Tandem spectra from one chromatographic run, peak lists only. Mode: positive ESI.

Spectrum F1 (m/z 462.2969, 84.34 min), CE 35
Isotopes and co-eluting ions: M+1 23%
172.9107(4)|198.0627(3)|247.2800(2)|310.3084(15)|323.3024(3)|415.3100(3)|421.1243(3)|444.3946(3)|445.2362(5)|446.2672(100)

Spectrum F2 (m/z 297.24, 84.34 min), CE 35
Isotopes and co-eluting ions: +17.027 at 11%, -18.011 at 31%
153.1703(4)|183.0259(4)|199.1520(2)|225.0682(4)|233.2351(3)|237.2742(4)|238.9763(12)|251.2303(2)|255.1972(3)|261.2364(4)|279.1483(100)

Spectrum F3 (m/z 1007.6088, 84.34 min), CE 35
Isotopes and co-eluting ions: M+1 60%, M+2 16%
472.0090(21)|595.3260(100)

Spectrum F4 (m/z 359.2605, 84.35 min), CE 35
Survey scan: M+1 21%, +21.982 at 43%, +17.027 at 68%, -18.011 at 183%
151.0981(4)|284.7716(2)|291.2359(5)|341.3034(100)|350.7577(2)

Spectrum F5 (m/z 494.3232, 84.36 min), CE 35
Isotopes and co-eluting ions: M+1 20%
183.9583(13)|476.3897(100)

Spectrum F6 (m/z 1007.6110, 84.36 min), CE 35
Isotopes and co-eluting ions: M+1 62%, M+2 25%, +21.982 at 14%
417.3661(63)|713.2372(100)|787.7260(91)

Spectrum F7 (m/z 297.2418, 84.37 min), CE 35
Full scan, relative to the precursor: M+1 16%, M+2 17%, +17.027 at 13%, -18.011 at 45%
169.0750(2)|196.9834(8)|211.1158(4)|221.2728(2)|239.1290(9)|243.2602(3)|251.2963(2)|255.0751(2)|261.2943(7)|279.2106(100)

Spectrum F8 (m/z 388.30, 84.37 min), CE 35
213.1791(13)|272.1973(48)|281.1264(15)|300.8523(19)|335.3041(32)|353.4247(23)|357.3309(56)|370.3285(100)|371.0686(33)

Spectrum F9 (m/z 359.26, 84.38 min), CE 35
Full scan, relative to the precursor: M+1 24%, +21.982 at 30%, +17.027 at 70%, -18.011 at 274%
247.2180(3)|282.2313(2)|314.2122(3)|340.7791(11)|341.3999(100)

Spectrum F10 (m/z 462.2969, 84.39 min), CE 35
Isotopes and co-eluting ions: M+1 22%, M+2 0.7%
247.1621(2)|308.3662(33)|444.2946(100)

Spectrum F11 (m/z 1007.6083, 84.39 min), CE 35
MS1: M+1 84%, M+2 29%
339.7092(43)|437.3358(100)

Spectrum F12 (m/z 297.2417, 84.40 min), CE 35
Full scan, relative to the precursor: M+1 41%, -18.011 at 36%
203.0959(5)|222.9502(3)|237.2806(4)|239.2201(6)|279.1855(100)|288.8137(3)

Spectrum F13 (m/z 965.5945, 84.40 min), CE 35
264.3326(6)|505.1995(100)|762.4817(52)|844.5651(20)

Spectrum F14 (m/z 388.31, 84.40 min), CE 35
220.1270(31)|253.1674(77)|271.2153(19)|275.1261(19)|312.3646(80)|342.9460(51)|352.1827(14)|370.1942(74)|371.2213(100)

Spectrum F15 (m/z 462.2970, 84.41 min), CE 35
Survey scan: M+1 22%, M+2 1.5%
290.3507(5)|308.3483(29)|444.3318(100)

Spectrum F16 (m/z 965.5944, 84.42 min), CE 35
293.3640(53)|823.8015(16)|853.1170(49)|900.7886(100)|922.0411(63)|940.4352(12)

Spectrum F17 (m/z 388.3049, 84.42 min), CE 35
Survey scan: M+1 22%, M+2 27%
136.1758(62)|224.1309(30)|249.1147(48)|254.3194(34)|282.2385(34)|339.1363(100)|370.4226(47)|371.3683(13)

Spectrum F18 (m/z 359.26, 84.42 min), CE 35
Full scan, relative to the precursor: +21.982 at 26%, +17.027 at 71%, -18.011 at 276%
180.8376(3)|251.1605(10)|306.2194(3)|323.2488(7)|341.3292(100)

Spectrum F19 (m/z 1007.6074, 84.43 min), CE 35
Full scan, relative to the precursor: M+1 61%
273.8990(32)|486.2480(28)|713.4834(46)|723.6029(22)|825.3715(8)|972.8115(37)|978.6962(100)

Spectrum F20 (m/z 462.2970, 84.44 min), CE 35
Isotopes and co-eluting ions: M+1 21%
290.4369(3)|308.4141(37)|444.3189(100)

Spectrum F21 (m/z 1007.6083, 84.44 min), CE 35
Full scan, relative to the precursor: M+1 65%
366.3840(100)|567.8221(12)|627.5372(9)|697.6509(48)|949.0946(17)|990.0330(25)

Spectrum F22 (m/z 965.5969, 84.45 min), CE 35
395.1209(23)|453.0609(24)|505.3565(100)|522.9898(46)|649.2696(61)|678.4905(21)|844.4695(57)|939.1655(19)|948.9885(20)

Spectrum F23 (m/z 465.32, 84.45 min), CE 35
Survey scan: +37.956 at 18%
135.1540(3)|136.8278(3)|171.0304(3)|172.8946(6)|221.0723(8)|291.2762(6)|309.7334(5)|311.3774(9)|323.3088(3)|329.3963(3)|375.3354(3)|378.4618(8)|419.1623(8)|422.3820(3)|430.4445(4)|446.4476(16)|447.2439(100)|447.8486(15)

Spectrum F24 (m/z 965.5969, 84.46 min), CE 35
344.5443(29)|404.7635(100)|922.7693(22)

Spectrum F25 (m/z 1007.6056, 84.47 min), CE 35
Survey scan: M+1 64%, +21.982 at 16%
300.1455(39)|505.5105(74)|698.4369(68)|929.7809(83)|957.2183(100)|967.2512(40)

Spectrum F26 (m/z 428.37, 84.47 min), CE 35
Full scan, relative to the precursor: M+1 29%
144.1850(11)|241.2527(5)|248.9105(6)|267.2141(34)|284.7889(2)|287.9829(16)|319.2493(5)|363.6805(2)|369.3312(100)|410.2346(12)|418.8857(8)

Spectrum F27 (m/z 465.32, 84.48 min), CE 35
329.1384(5)|422.3787(17)|446.3162(3)|447.3130(100)

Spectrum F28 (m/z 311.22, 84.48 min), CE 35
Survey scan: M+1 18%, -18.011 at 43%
142.9138(2)|156.9541(3)|163.1298(6)|169.1310(2)|225.2507(2)|249.0638(5)|253.1311(17)|275.1908(13)|293.2491(100)

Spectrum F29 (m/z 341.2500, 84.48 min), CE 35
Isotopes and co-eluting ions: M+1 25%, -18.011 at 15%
229.9980(2)|238.0712(3)|250.8449(3)|273.0987(5)|287.1134(4)|325.3070(100)

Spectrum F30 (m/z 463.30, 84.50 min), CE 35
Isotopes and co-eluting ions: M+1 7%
291.3378(3)|308.3725(9)|389.3518(2)|445.4284(100)

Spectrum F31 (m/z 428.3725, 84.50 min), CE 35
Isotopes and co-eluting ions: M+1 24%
267.0338(26)|369.3464(100)

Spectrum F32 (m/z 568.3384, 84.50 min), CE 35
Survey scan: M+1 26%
183.9310(33)|340.8102(3)|406.7243(3)|433.8774(3)|480.1226(3)|487.0370(5)|495.1451(3)|501.7875(3)|522.4144(6)|550.4659(100)|551.2938(4)|559.3973(21)

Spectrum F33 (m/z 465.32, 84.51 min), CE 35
173.0732(21)|182.8845(4)|223.0405(15)|255.1503(2)|338.2036(4)|363.3428(5)|378.4236(10)|384.1438(11)|388.4414(4)|405.7982(20)|421.0888(7)|422.2054(15)|429.1456(4)|432.2997(4)|446.5421(34)|447.2434(100)

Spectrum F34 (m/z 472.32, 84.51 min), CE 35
144.9128(77)|217.9407(18)|283.2903(40)|391.1258(63)|412.1807(47)|413.4666(47)|454.3222(100)

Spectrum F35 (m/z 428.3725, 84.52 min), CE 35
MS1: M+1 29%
247.1400(3)|248.9966(5)|267.0758(27)|285.1750(4)|369.2437(100)|392.3485(3)

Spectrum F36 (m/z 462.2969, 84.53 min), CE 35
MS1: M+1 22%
309.1362(22)|398.0290(3)|444.4387(3)|445.4530(100)

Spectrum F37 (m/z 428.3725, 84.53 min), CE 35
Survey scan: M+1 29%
268.2568(31)|369.1658(30)|370.2975(100)|411.7066(6)

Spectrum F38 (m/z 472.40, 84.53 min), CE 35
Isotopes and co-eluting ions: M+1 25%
149.0474(9)|186.8901(11)|227.1068(12)|282.9646(17)|293.2988(37)|297.2866(7)|310.8306(31)|379.7953(7)|381.0923(15)|395.4507(18)|412.1434(12)|413.2588(20)|418.9312(9)|423.2523(29)|426.3785(20)|436.2626(8)|454.2662(100)|463.3831(30)

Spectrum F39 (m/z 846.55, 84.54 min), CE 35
560.8760(6)|662.1092(7)|688.6856(12)|728.0023(11)|728.6498(17)|754.2583(2)|758.5944(3)|785.6082(4)|792.6248(11)|810.5979(28)|828.4411(100)|829.1203(2)|832.1611(10)

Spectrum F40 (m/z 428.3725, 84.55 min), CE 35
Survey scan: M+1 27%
144.1811(2)|229.2510(4)|249.0146(5)|255.2751(3)|267.2777(35)|268.2189(20)|269.1702(2)|285.3435(5)|286.0267(3)|294.9883(4)|369.3477(100)|370.3724(60)|393.3136(4)|411.1674(17)

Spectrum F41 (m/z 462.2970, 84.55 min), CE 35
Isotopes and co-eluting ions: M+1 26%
172.8601(2)|389.3620(3)|419.2707(2)|436.3973(3)|444.7165(39)|445.4588(100)

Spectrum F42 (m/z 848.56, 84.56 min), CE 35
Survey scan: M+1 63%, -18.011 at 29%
309.2482(18)|417.1825(26)|481.3290(17)|486.2643(4)|511.6077(12)|607.3981(5)|676.0461(8)|689.7338(9)|719.5814(5)|729.5901(11)|730.4720(13)|748.6360(10)|774.5791(4)|786.6743(4)|798.5366(17)|802.4822(8)|812.6542(34)|830.3662(100)

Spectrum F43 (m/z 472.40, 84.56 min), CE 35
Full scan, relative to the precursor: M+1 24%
145.0836(8)|208.9359(19)|233.0794(10)|243.2105(4)|283.0966(10)|359.2446(10)|368.4319(14)|373.1959(22)|385.2515(5)|395.4529(31)|396.3240(26)|423.3446(25)|454.1529(100)|455.3846(69)|463.2411(26)

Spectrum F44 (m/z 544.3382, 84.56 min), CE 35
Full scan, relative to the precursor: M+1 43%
183.9854(46)|257.0373(2)|362.0897(4)|396.2133(2)|441.3698(2)|453.3735(4)|501.1406(2)|502.8635(2)|520.8881(2)|526.3928(100)

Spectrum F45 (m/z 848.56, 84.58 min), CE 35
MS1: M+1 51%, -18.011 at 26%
407.6880(30)|427.7499(14)|455.1978(20)|524.0219(20)|577.3012(15)|628.1626(32)|708.8671(75)|727.0381(20)|729.7087(11)|730.6741(10)|750.4206(16)|794.4173(10)|808.8432(51)|811.4018(19)|812.6487(63)|829.5009(100)|830.6021(62)|831.2890(19)

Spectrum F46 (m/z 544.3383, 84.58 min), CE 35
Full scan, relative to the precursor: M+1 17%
178.9934(10)|184.0227(100)|265.0467(6)|363.3433(9)|414.2270(2)|421.1324(5)|464.3254(3)|483.0972(6)|484.2272(5)|488.1693(4)|498.1001(5)|500.0021(8)|502.9552(29)|517.5247(3)|520.4689(2)|526.4029(99)

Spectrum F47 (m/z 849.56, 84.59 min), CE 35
271.9079(12)|589.6373(7)|676.9221(30)|688.5275(36)|788.1985(28)|830.3161(21)|831.9422(100)

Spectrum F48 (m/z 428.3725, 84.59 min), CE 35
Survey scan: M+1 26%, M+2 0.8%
267.0584(13)|268.0856(23)|269.0722(5)|309.2847(2)|311.2319(2)|351.4025(3)|370.3234(100)|371.3360(29)|412.0271(6)

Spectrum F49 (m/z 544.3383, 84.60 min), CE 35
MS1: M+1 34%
184.1294(36)|427.4123(3)|473.4362(3)|497.9840(4)|512.1008(3)|526.4244(100)|527.3257(6)

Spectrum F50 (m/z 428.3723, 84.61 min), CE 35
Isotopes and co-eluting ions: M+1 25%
166.0086(4)|249.2454(3)|267.1407(6)|268.0085(34)|269.2241(10)|274.2507(12)|286.3236(2)|298.2846(8)|369.6963(23)|370.3895(100)|371.3120(26)|385.1716(5)|388.9799(6)|390.4164(4)|412.0620(4)

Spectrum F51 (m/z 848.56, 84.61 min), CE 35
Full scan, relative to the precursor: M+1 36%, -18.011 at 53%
585.8158(17)|597.0467(100)|690.5031(60)|812.4613(44)|829.8715(46)

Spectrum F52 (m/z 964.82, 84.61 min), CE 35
835.2982(100)|947.0037(36)

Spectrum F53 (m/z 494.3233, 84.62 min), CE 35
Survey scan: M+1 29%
184.1055(21)|209.1923(3)|291.3485(2)|333.3913(2)|364.4015(2)|371.8582(3)|381.3519(2)|392.8470(2)|395.6902(3)|422.9432(4)|435.3919(6)|445.6992(6)|453.8623(60)|472.7302(9)|476.4575(38)|477.4445(100)

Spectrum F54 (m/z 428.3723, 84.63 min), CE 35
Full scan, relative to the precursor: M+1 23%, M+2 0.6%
152.9621(4)|267.0648(24)|268.1195(25)|286.1709(9)|354.2790(3)|369.1971(8)|370.2007(100)|371.3078(31)|381.1612(4)|389.1440(2)|413.1118(3)|415.9053(4)|417.0508(6)

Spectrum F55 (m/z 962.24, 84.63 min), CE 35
355.3869(20)|485.1348(6)|818.3033(30)|918.8746(84)|920.9965(17)|944.1579(100)

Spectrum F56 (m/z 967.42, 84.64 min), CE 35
685.7208(100)|848.4389(43)

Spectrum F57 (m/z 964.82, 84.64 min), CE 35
502.7030(84)|679.2545(35)|889.2348(27)|928.8772(100)

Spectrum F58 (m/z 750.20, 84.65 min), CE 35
385.0607(44)|573.5609(67)|646.4794(18)|714.7922(100)|732.7762(81)

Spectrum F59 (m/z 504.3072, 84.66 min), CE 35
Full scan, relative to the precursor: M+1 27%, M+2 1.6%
289.2682(2)|363.3159(51)|443.2017(7)|486.3328(100)

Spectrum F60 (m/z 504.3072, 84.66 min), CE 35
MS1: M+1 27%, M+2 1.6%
289.2385(4)|363.3327(30)|364.4239(47)|443.3872(7)|444.3077(5)|486.2980(52)|487.2487(100)

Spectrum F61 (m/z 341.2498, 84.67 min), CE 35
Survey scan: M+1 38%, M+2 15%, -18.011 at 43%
135.0328(7)|171.2114(4)|229.0777(2)|231.0818(3)|245.2070(4)|299.3258(4)|305.1942(4)|323.3580(100)

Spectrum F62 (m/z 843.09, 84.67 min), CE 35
435.8983(13)|454.5516(100)|459.0372(21)|466.5699(27)|505.4620(35)|581.7715(21)|598.5670(21)|663.0443(36)|762.7969(35)|789.4548(10)|806.3998(77)

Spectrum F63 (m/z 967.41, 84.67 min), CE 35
307.0740(10)|530.9210(100)|748.1772(44)|783.2820(11)|784.1223(36)|793.6860(29)|857.1858(14)|900.6287(16)

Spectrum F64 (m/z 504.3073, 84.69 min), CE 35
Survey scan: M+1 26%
345.3782(3)|363.3276(46)|443.3495(9)|486.2094(100)

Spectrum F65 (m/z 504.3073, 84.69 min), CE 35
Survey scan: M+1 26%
363.4028(19)|364.2777(45)|365.2253(3)|443.1098(2)|444.2917(16)|462.4797(3)|486.2336(23)|487.2932(100)|487.9477(3)

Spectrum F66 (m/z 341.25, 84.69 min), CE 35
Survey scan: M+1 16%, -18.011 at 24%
135.1095(4)|173.0849(3)|247.2442(6)|257.2417(2)|281.1315(2)|299.2103(3)|305.3537(6)|323.3684(100)

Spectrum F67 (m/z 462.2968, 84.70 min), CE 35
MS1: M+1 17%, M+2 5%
172.9139(8)|414.9499(2)|421.1942(8)|426.1841(4)|428.2193(2)|446.3446(100)|447.4142(3)

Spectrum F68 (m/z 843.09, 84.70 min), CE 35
670.3043(65)|680.8024(92)|762.8217(100)|771.3137(80)|799.3525(83)|815.6915(46)|825.0602(54)

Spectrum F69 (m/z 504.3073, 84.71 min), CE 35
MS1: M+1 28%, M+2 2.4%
289.2216(3)|363.3577(57)|443.3460(6)|486.2226(100)

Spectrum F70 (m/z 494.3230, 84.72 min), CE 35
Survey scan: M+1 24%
183.9671(21)|195.7996(2)|284.9689(3)|371.0873(3)|448.0053(2)|476.4463(100)

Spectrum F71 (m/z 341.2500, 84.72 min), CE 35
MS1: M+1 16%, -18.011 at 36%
135.0766(4)|247.2748(10)|269.0651(4)|283.1208(3)|299.1987(9)|305.2313(4)|323.3249(100)

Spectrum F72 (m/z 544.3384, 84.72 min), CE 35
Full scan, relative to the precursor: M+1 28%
183.9980(93)|185.0995(6)|351.3172(3)|425.7180(4)|453.2885(3)|473.5477(2)|485.4825(3)|504.5723(7)|515.0093(7)|526.4400(89)|527.4336(100)|529.0641(2)|534.9621(2)

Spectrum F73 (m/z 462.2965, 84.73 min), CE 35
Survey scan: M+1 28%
172.9155(8)|249.2459(9)|382.0541(3)|415.4187(5)|418.1426(3)|421.2783(5)|428.3002(10)|446.1223(100)

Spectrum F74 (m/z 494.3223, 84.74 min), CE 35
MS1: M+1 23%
184.0403(19)|363.9098(3)|476.3460(100)

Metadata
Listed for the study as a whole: food metagenome, blank sample
Acquired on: LTQ-FT (Thermo Fisher Scientific)
Sample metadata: organism: food metagenome; food: Pork hum
Project: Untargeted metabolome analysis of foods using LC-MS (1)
